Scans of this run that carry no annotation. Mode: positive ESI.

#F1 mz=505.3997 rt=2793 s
195.081/60
283.005/84
296.265/118
403.417/73
407.420/198
421.298/125
445.495/283
446.476/294
458.558/72
460.427/57
469.547/308
487.500/999
488.480/153
496.953/263

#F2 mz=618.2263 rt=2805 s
303.273/147
316.210/145
471.574/189
547.388/142
548.137/166
557.535/186
558.512/215
559.349/324
560.427/226
573.630/234
583.590/223
599.665/999
600.748/723
601.701/180

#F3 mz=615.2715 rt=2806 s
239.203/455
240.213/155
241.202/133
328.348/26
340.112/112
340.991/55
342.081/147
483.514/21
557.557/28
580.607/21
596.230/45
597.429/265
598.338/999

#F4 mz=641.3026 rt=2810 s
283.300/111
329.312/88
353.300/180
355.362/100
500.780/149
516.736/97
517.656/999
539.749/122
583.099/102
585.622/549
595.705/104
622.924/120
623.632/256
624.718/200

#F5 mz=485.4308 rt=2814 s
123.931/209
196.139/159
238.747/180
245.925/164
248.955/156
278.079/151
329.168/207
330.177/608
339.829/159
344.189/352
346.341/170
429.255/999
435.750/162
464.097/150

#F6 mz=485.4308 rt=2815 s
199.138/476
291.265/385
299.339/380
307.297/392
353.298/444
359.383/796
363.386/346
371.393/390
411.413/999
422.423/409
425.423/475
426.341/556
430.443/593
476.773/623

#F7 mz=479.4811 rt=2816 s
109.059/413
111.085/396
123.110/470
125.068/583
137.141/446
140.080/197
151.119/502
165.184/352
193.212/668
207.255/167
235.177/138
435.452/134
461.525/999
462.550/191

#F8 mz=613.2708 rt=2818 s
221.218/26
239.172/552
340.012/260
594.309/32
596.187/999

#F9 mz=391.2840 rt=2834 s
113.069/237
148.969/999
166.954/259
260.997/132
279.151/884

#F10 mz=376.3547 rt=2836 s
99.061/211
137.147/149
154.075/65
203.252/247
236.300/242
243.301/68
246.256/85
293.320/506
306.352/291
316.350/331
317.257/188
323.340/94
330.730/90
359.331/999

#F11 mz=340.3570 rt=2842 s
95.105/52
136.082/87
158.098/173
163.194/89
177.161/131
192.052/74
243.295/138
284.339/88
304.212/266
305.348/433
322.286/999
325.156/669

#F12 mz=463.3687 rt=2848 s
85.094/401
141.151/570
142.133/493
155.140/354
290.301/463
304.200/466
305.318/417
308.296/460
309.346/310
322.327/337
323.348/408
351.218/999
445.487/907
446.328/411

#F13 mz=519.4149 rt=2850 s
116.988/65
159.132/72
384.359/55
389.430/83
393.276/125
445.685/57
459.464/99
461.352/97
473.463/74
483.471/52
488.014/43
500.709/107
501.584/999
511.176/84

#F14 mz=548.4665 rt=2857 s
211.193/107
226.951/375
286.230/92
415.348/98
431.510/93
461.663/101
489.056/111
501.589/120
503.439/261
512.724/232
529.646/157
530.671/999
531.571/986
539.203/124

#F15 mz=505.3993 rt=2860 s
347.338/69
353.410/48
363.404/75
386.444/66
392.226/60
393.454/102
435.493/54
448.465/101
449.469/331
459.726/79
469.746/94
487.529/999
488.423/130
497.196/280

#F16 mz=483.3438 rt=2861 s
171.119/80
172.896/67
269.279/66
297.336/80
329.235/804
343.301/402
344.394/133
420.685/83
425.489/92
436.437/63
447.464/114
464.702/328
466.525/999
475.082/63

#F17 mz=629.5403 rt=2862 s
203.109/27
204.103/33
269.205/41
270.198/55
271.281/31
340.303/27
341.326/660
342.314/999
343.298/539
344.246/24
396.395/30

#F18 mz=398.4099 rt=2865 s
110.981/40
182.051/56
199.056/86
239.293/54
255.125/46
272.284/41
295.239/70
299.185/446
300.214/69
306.343/40
309.108/78
371.258/57
380.400/999
381.417/176

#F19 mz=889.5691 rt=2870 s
269.287/30
270.211/46
341.378/44
342.353/62
344.328/38
584.484/22
605.461/24
627.751/220
628.641/396
629.680/999
871.744/45

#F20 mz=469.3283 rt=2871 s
185.089/80
304.354/69
329.301/356
409.420/140
413.358/96
423.515/231
424.463/260
433.486/92
437.193/68
450.677/217
451.425/909
452.428/999
458.110/143
460.352/75

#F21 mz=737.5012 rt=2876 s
131.908/31
139.997/22
151.049/25
184.073/999
185.077/117
256.273/26
420.807/22
483.220/25
552.504/201
596.469/67
609.953/27
627.957/27
631.374/25
639.442/67

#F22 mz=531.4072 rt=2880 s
111.086/73
125.081/27
167.204/31
185.087/40
273.216/372
291.214/259
345.244/999
475.417/49
512.504/37
513.514/363

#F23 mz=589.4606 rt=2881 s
191.115/39
265.278/43
319.366/44
339.340/98
391.788/43
449.515/43
488.565/44
528.349/47
531.418/999
553.678/99
554.662/51
570.706/96
571.669/658
572.504/67

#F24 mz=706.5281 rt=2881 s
125.000/24
184.073/999
185.077/235
186.077/102

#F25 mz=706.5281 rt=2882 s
183.999/999
184.988/292
185.953/130

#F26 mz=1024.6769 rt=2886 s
264.159/71
502.544/92
520.557/671
538.578/105
682.644/88
700.466/49
800.697/20
844.741/230
862.741/126
1006.779/999

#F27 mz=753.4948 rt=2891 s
184.119/598
419.287/261
489.454/466
529.328/350
532.862/273
612.791/259
647.625/425
656.858/249
680.695/331
690.742/346
694.602/282
695.659/999
718.669/469
735.801/604

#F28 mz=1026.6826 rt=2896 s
503.702/32
520.589/168
521.577/227
522.537/181
684.744/72
742.706/51
844.724/32
846.945/33
862.949/45
863.698/31
907.861/48
923.775/32
967.045/40
1008.771/999

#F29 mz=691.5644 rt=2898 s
184.073/999
185.077/273
186.078/127

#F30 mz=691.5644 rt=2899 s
184.052/999
185.007/332
186.037/141
673.701/179

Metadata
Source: Homo sapiens
Mass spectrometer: LTQ Orbitrap Velos
Time: 12 h
Method: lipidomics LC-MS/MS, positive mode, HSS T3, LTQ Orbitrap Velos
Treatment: icMERS-CoV infection
Material: primary lung fibroblasts
Dataset: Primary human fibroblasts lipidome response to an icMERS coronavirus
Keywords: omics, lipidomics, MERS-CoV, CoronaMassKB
